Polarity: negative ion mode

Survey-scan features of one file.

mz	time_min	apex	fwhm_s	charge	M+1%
156.888	0.20	9.2e1	41	-	-
246.929	0.31	4.9e1	18	-	-
161.885	0.36	7.6e1	11	-	-
305.775	0.37	6.9e1	14	-	-
308.774	0.42	6.9e1	29	-	-
250.931	0.44	5.0e1	11	-	-
248.927	0.46	4.3e1	7	-	-
248.932	0.59	4.9e1	6	-	-
364.712	0.63	4.8e1	33	-	-
288.925	0.71	5.6e2	4	-	-
158.970	0.71	2.9e2	5	-	-
174.948	0.71	2.4e2	5	-	-
304.904	0.71	2.3e2	4	-	-
290.925	0.71	1.3e2	4	-	-
214.940	0.71	1.1e2	4	-	-
130.977	0.71	9.4e1	4	-	-
146.955	0.71	9.0e1	4	-	-
114.983	0.71	7.3e1	4	-	-
464.789	0.76	3.9e2	3	-	-
333.046	0.83	6.7e2	4	-	-
259.012	0.83	3.0e2	4	-	-
245.034	0.85	2.9e2	3	-	-
175.039	0.85	2.5e2	3	-	-
355.078	0.85	1.9e2	4	-	-
145.055	0.85	1.5e2	5	-	-
602.983	0.87	2.7e2	3	-	-
565.027	0.88	1.5e3	6	1	20
360.706	0.90	2.4e2	6	-	-
362.704	0.90	2.1e2	6	-	-
535.019	0.90	1.2e2	4	-	-
549.031	0.90	1.2e2	5	-	-
126.899	0.90	9.4e1	5	-	-
692.901	0.90	7.0e1	6	-	-
195.044	0.92	6.0e2	4	-	-
606.053	0.92	5.2e2	4	-	-
197.902	0.92	1.2e2	6	-	-
323.017	0.92	5.2e1	7	-	-
536.144	0.93	3.7e3	4	1	29
439.067	0.93	3.6e2	3	-	-
179.048	0.93	1.0e2	5	-	-
466.976	0.93	9.9e1	8	-	-
480.982	0.93	9.2e1	6	-	-
106.977	0.95	1.0e2	4	-	-
341.096	0.97	3.4e2	9	-	-
114.999	0.97	1.4e2	6	-	-
196.965	0.97	7.7e1	7	-	-
214.896	0.99	6.8e1	12	-	-
213.897	0.99	6.0e1	13	-	-
215.896	0.99	5.7e1	11	-	-
218.897	0.99	4.3e1	13	-	-
212.896	1.00	4.7e1	12	-	-
402.770	1.02	8.8e1	13	-	-
405.777	1.04	5.9e1	14	-	-
246.928	1.04	5.3e1	19	-	-
248.934	1.05	5.8e1	10	-	-
399.776	1.07	5.0e1	12	-	-
216.897	1.09	8.9e1	13	-	-
403.771	1.09	8.3e1	14	-	-
406.772	1.09	6.9e1	11	-	-
404.770	1.11	8.4e1	11	-	-
408.773	1.11	4.6e1	11	-	-
240.856	1.16	4.5e1	10	-	-
302.773	1.19	5.2e1	18	-	-
304.775	1.21	7.3e1	20	-	-
306.773	1.22	5.4e1	20	-	-
307.772	1.24	4.2e1	7	-	-
210.034	1.26	3.1e2	3	-	-
106.976	1.26	1.6e2	5	-	-
305.774	1.26	5.4e1	32	-	-
303.773	1.26	4.5e1	6	-	-
164.887	1.33	1.2e2	195	-	-
172.982	1.33	1.0e2	5	-	-
161.887	1.33	9.8e1	207	-	-
158.886	1.33	8.9e1	60	-	-
250.933	1.33	8.3e1	26	-	-
248.930	1.33	8.0e1	28	-	-
150.981	1.33	7.7e1	5	-	-
320.947	1.33	4.9e1	3	-	-
228.909	1.33	4.7e1	5	-	-
234.906	1.34	8.0e1	4	-	-
231.907	1.34	5.3e1	5	-	-
159.887	1.36	1.2e2	207	-	-
433.943	1.41	6.6e1	9	-	-
406.934	1.43	9.5e1	8	-	-
363.982	1.43	7.5e1	8	-	-
548.816	1.43	6.7e1	8	-	-
431.945	1.43	6.1e1	8	-	-
550.814	1.43	6.0e1	7	-	-
466.782	1.43	5.6e1	9	-	-
683.872	1.43	4.9e1	7	-	-
403.932	1.43	4.3e1	11	-	-
540.036	1.45	3.4e2	5	-	-
191.011	1.45	2.6e2	5	-	-
111.003	1.45	2.5e2	5	-	-
318.889	1.45	2.5e2	5	-	-
306.066	1.45	2.3e2	6	-	-
316.885	1.45	1.8e2	3	-	-
460.775	1.45	1.6e2	8	-	-
315.887	1.45	1.5e2	5	-	-
361.983	1.45	1.4e2	6	-	-
458.775	1.45	1.4e2	6	-	-
462.777	1.45	1.3e2	8	-	-
464.776	1.45	1.3e2	5	-	-
312.885	1.45	1.3e2	7	-	-
463.777	1.45	1.2e2	6	-	-
461.773	1.45	1.2e2	8	-	-
459.777	1.45	1.0e2	8	-	-
402.930	1.45	9.3e1	5	-	-
404.930	1.45	8.5e1	10	-	-
314.886	1.45	8.3e1	7	-	-
272.078	1.45	8.1e1	7	-	-
550.993	1.45	7.1e1	5	-	-
677.878	1.45	6.8e1	4	-	-
546.810	1.45	5.8e1	6	-	-
455.775	1.45	5.4e1	4	-	-
494.862	1.45	5.3e1	7	-	-
566.827	1.45	5.1e1	6	-	-
549.809	1.45	4.5e1	7	-	-
432.938	1.45	4.5e1	6	-	-
436.023	1.51	1.6e2	6	-	-
416.901	1.55	5.0e1	8	-	-
501.936	1.56	1.1e2	7	1	34
643.821	1.56	8.6e1	5	1	62
129.035	1.56	7.4e1	7	-	-
641.828	1.56	7.2e1	6	-	-
414.910	1.56	6.2e1	9	-	-
413.801	1.56	4.9e1	8	-	-
361.967	1.56	4.4e1	8	-	-
458.871	1.58	1.6e2	7	1	34
270.915	1.58	1.2e2	9	-	-
272.917	1.58	9.5e1	9	-	-
684.895	1.58	9.4e1	6	-	-
275.918	1.58	9.0e1	8	-	-
457.875	1.58	9.0e1	7	-	-
682.899	1.58	8.9e1	6	-	-
452.870	1.58	8.7e1	7	-	-
269.915	1.58	7.7e1	6	-	-
527.831	1.58	6.5e1	6	-	-
309.979	1.58	6.3e1	6	-	-
526.829	1.58	6.1e1	11	-	-
316.984	1.58	5.0e1	5	-	-
639.824	1.58	4.6e1	7	-	-
435.025	1.58	4.6e1	5	-	-
415.803	1.58	4.6e1	4	-	-
525.827	1.58	4.3e1	5	-	-
312.985	1.60	5.7e2	7	1	17
128.026	1.60	5.5e2	6	-	-
497.941	1.60	3.5e2	7	1	22
273.915	1.60	1.9e2	6	-	-
122.964	1.60	1.6e2	11	-	-
271.914	1.60	1.3e2	9	-	-
310.985	1.60	1.2e2	8	-	-
456.870	1.60	1.1e2	7	-	-
495.943	1.60	1.1e2	6	-	-
267.918	1.60	1.1e2	7	-	-
454.875	1.60	7.8e1	7	-	-
686.889	1.60	6.7e1	6	-	-
490.946	1.60	6.6e1	7	-	-
529.829	1.60	6.5e1	6	-	-
642.827	1.60	6.1e1	6	-	-
494.937	1.60	6.0e1	5	-	-
128.310	1.60	5.8e1	5	-	-
640.825	1.60	5.5e1	4	-	-
496.938	1.60	4.6e1	4	-	-
602.749	1.60	4.4e1	6	-	-
306.775	1.70	6.3e1	51	-	-
248.933	1.70	5.0e1	10	-	-
303.777	1.70	4.9e1	10	-	-
305.776	1.75	6.0e1	8	-	-
308.776	1.75	4.9e1	5	-	-
611.122	1.87	1.0e2	5	-	-
248.928	1.89	4.8e1	50	-	-
246.928	1.89	4.2e1	17	-	-
450.041	1.97	2.6e2	4	-	-
250.930	2.02	4.5e1	11	-	-
307.777	2.07	4.6e1	19	-	-
308.771	2.11	5.2e1	20	-	-
506.902	2.18	9.2e1	3	-	-
500.123	2.19	2.2e2	3	-	-
303.063	2.19	1.3e2	6	-	-
305.774	2.21	5.8e1	20	-	-
308.776	2.21	4.5e1	15	-	-
306.775	2.23	6.2e1	18	-	-
306.770	2.26	5.2e1	13	-	-
250.934	2.26	4.3e1	20	-	-
536.093	2.28	5.5e2	4	-	-
302.775	2.28	7.0e1	104	-	-
304.774	2.30	6.9e1	27	-	-
502.866	2.41	7.8e1	4	-	-
358.979	2.43	3.7e2	4	-	-
446.946	2.43	1.5e2	3	-	-
477.011	2.57	2.0e2	8	-	-
306.772	2.57	5.0e1	6	-	-
301.774	2.58	4.9e1	14	-	-
167.027	2.60	1.7e2	5	-	-
158.887	2.65	8.3e1	59	-	-
306.777	2.65	6.2e1	6	-	-
768.122	2.67	7.1e1	7	-	-
248.932	2.69	4.4e1	9	-	-
138.048	2.70	4.0e2	4	-	-
305.773	2.75	4.8e1	18	-	-
302.779	2.77	6.0e1	16	-	-
306.773	2.82	7.1e1	24	-	-
304.774	2.82	6.8e1	12	-	-
308.770	2.87	5.2e1	17	-	-
713.207	2.91	2.0e2	5	-	-
304.777	2.96	7.2e1	12	-	-
305.776	3.06	6.0e1	12	-	-
304.774	3.08	7.0e1	10	-	-
285.050	3.16	2.3e2	4	-	-
487.000	3.23	1.2e3	3	-	-
403.073	3.23	2.9e2	3	-	-
423.078	3.23	2.5e2	3	-	-
122.963	3.23	2.2e2	6	-	-
546.954	3.23	2.1e2	5	-	-
592.951	3.23	1.7e2	3	-	-
611.875	3.23	1.2e2	6	-	-
594.957	3.23	1.2e2	4	-	-
613.873	3.23	8.0e1	4	-	-
548.953	3.23	7.9e1	4	-	-
609.874	3.23	7.7e1	4	-	-
471.136	3.25	3.4e2	6	1	25
614.884	3.25	1.1e2	8	-	-
583.941	3.25	6.7e1	4	-	-
589.930	3.25	6.3e1	5	-	-
240.854	3.25	4.3e1	13	-	-
625.119	3.28	4.6e2	3	-	-
306.775	3.32	6.1e1	84	-	-
493.089	3.35	1.6e3	5	-	-
494.090	3.35	1.4e3	3	-	-
492.082	3.37	3.0e3	4	-	-
572.920	3.37	9.5e1	5	-	-
650.884	3.37	8.5e1	7	-	-
727.221	3.47	7.4e1	6	-	-
191.026	3.50	4.9e2	3	-	-
771.174	3.50	4.5e2	4	-	-
454.995	3.50	1.7e2	3	-	-
600.885	3.50	7.2e1	4	-	-
755.180	3.52	4.2e3	4	1	39
811.098	3.52	3.6e2	5	-	-
883.057	3.52	2.5e2	4	-	-
881.058	3.52	2.1e2	3	-	-
813.097	3.52	1.8e2	3	-	-
609.126	3.55	1.3e3	4	1	33
305.772	3.59	5.0e1	11	-	-
885.238	3.62	6.6e2	3	-	-
684.237	3.64	1.3e2	5	-	-
302.777	3.67	6.8e1	16	-	-
739.187	3.71	2.5e4	3	1	41
1085.271	3.71	1.5e3	5	-	-
841.111	3.71	1.2e3	4	1	38
885.075	3.71	9.7e2	4	1	40
771.177	3.71	8.5e2	4	1	40
883.077	3.71	7.8e2	6	1	83
882.074	3.71	6.9e2	4	-	-
879.076	3.71	5.0e2	3	1	40
797.102	3.71	3.2e2	4	-	-
943.028	3.71	2.9e2	3	-	-
775.167	3.71	2.9e2	6	1	37
864.065	3.71	2.8e2	3	-	-
945.027	3.71	2.4e2	3	-	-
866.064	3.71	2.4e2	5	-	-
839.111	3.71	2.2e2	3	-	-
888.085	3.71	2.0e2	6	-	-
838.112	3.71	1.8e2	3	-	-
863.066	3.71	1.7e2	3	-	-
1010.956	3.71	1.2e2	4	1	70
1006.955	3.71	8.7e1	3	-	-
938.008	3.71	8.0e1	6	-	-
982.029	3.71	8.0e1	3	-	-
994.956	3.71	6.5e1	5	-	-
896.058	3.71	5.3e1	5	-	-
1014.945	3.71	5.2e1	3	-	-
304.776	3.76	6.9e1	15	-	-
193.043	3.78	1.7e2	4	-	-
551.156	3.79	1.8e2	4	-	-
308.770	3.81	4.7e1	20	-	-
537.177	3.83	6.3e1	5	-	-
593.130	3.84	2.0e3	5	1	33
231.059	3.86	5.1e2	4	-	-
478.048	3.88	2.2e3	3	-	-
509.039	3.88	3.1e2	3	-	-
601.925	3.88	1.5e2	4	-	-
580.964	3.88	1.0e2	5	-	-
305.774	3.88	4.7e1	8	-	-
1233.238	3.89	6.9e2	3	1	55
873.135	3.89	3.3e2	4	-	-
481.044	3.89	2.7e2	4	-	-
493.043	3.89	1.5e2	6	-	-
459.028	3.89	1.4e2	5	-	-
507.031	3.89	1.1e2	4	-	-
498.029	3.89	8.0e1	4	-	-
755.179	3.91	2.2e3	3	1	34
389.109	3.91	3.9e2	3	-	-
505.033	3.91	2.1e2	4	-	-
552.160	3.91	8.6e1	7	-	-
1087.188	3.93	3.8e2	4	1	59
1221.279	3.95	2.9e3	4	-	-
711.050	3.95	1.5e3	5	1	34
607.108	3.95	5.4e2	8	1	44
754.016	3.95	5.4e2	4	-	-
1217.245	3.95	5.3e2	4	-	-
737.007	3.95	5.3e2	6	1	34
757.016	3.95	4.5e2	4	-	-
735.006	3.95	3.9e2	4	-	-
1341.140	3.95	3.8e2	4	-	-
749.015	3.95	3.7e2	4	-	-
734.005	3.95	3.2e2	4	-	-
736.006	3.95	3.0e2	4	-	-
750.035	3.95	2.8e2	4	-	-
731.007	3.95	2.6e2	4	-	-
709.056	3.95	2.4e2	5	-	-
733.008	3.95	2.3e2	4	-	-
832.986	3.95	2.1e2	3	-	-
623.111	3.95	2.0e2	5	-	-
834.982	3.95	1.8e2	4	-	-
810.949	3.95	1.7e2	4	1	57
695.091	3.95	1.6e2	8	-	-
837.974	3.95	1.3e2	4	-	-
880.895	3.95	1.3e2	5	-	-
878.895	3.95	1.2e2	5	-	-
768.980	3.95	1.0e2	4	-	-
833.977	3.95	1.0e2	4	-	-
705.046	3.95	9.8e1	6	-	-
781.013	3.95	9.5e1	4	-	-
877.897	3.95	8.9e1	5	-	-
829.992	3.95	7.1e1	5	-	-
625.117	3.95	6.7e1	6	-	-
609.125	3.96	3.3e4	4	-	-
809.947	3.96	1.1e2	5	-	-
807.939	3.96	8.5e1	3	-	-
874.896	3.96	5.8e1	6	-	-
389.112	4.00	3.1e2	4	-	-
879.297	4.00	1.4e2	5	-	-
193.043	4.00	5.6e1	3	-	-
755.181	4.03	6.1e2	3	-	-
639.096	4.03	1.6e2	3	-	-
146.892	4.03	4.7e1	39	-	-
681.220	4.05	6.6e1	12	-	-
307.773	4.05	4.6e1	12	-	-
300.783	4.06	4.5e1	10	-	-
551.159	4.10	1.5e2	4	-	-
785.181	4.10	9.4e1	6	-	-
460.116	4.13	4.0e2	5	-	-
130.082	4.13	9.7e1	4	-	-
659.099	4.15	1.6e3	4	1	33
447.036	4.15	1.6e2	6	-	-
308.775	4.15	5.5e1	28	-	-
590.131	4.17	1.8e2	4	-	-
739.180	4.18	8.0e3	4	1	36
885.073	4.18	2.7e2	4	-	-
693.057	4.22	1.9e2	5	-	-
800.973	4.22	8.5e1	8	-	-
389.113	4.22	6.9e1	7	-	-
751.008	4.22	5.7e1	7	-	-
816.971	4.22	5.5e1	10	-	-
593.129	4.23	3.7e4	4	1	29
1187.278	4.23	4.0e3	4	1	61
695.057	4.23	9.2e2	4	1	32
737.021	4.23	7.9e2	4	-	-
736.021	4.23	6.6e2	4	-	-
733.023	4.23	5.4e2	4	-	-
735.020	4.23	4.4e2	4	-	-
692.051	4.23	1.2e2	5	-	-
699.053	4.23	1.2e2	4	-	-
337.031	4.23	1.1e2	5	-	-
860.901	4.23	1.0e2	4	-	-
863.897	4.23	1.0e2	6	-	-
866.898	4.23	9.4e1	4	-	-
642.051	4.23	9.1e1	4	-	-
719.015	4.23	5.6e1	7	-	-
720.005	4.23	5.4e1	6	-	-
742.039	4.25	1.5e2	8	-	-
514.147	4.25	1.3e2	6	-	-
838.934	4.25	6.2e1	5	-	-
727.068	4.29	1.7e2	5	-	-
639.101	4.29	7.1e1	6	-	-
623.139	4.30	1.1e4	4	-	-
624.150	4.30	3.1e3	4	-	-
771.060	4.30	9.0e2	4	-	-
725.065	4.30	4.2e2	3	-	-
767.029	4.30	4.2e2	4	1	76
766.027	4.30	3.5e2	5	-	-
763.028	4.30	3.3e2	4	-	-
765.029	4.30	2.5e2	5	-	-
626.151	4.30	2.2e2	3	-	-
826.991	4.30	1.9e2	3	-	-
774.065	4.30	1.5e2	3	-	-
679.058	4.30	1.4e2	3	-	-
870.946	4.30	1.3e2	4	-	-
659.114	4.30	6.2e1	3	-	-
240.859	4.34	4.2e1	6	-	-
302.778	4.37	6.1e1	13	-	-
305.771	4.37	4.7e1	10	-	-
521.186	4.40	2.7e2	3	-	-
477.393	4.42	9.1e2	5	-	-
1489.090	4.44	4.1e3	4	1	64
479.047	4.44	4.1e3	6	-	-
477.575	4.44	3.0e3	4	-	-
955.111	4.44	2.1e3	4	1	43
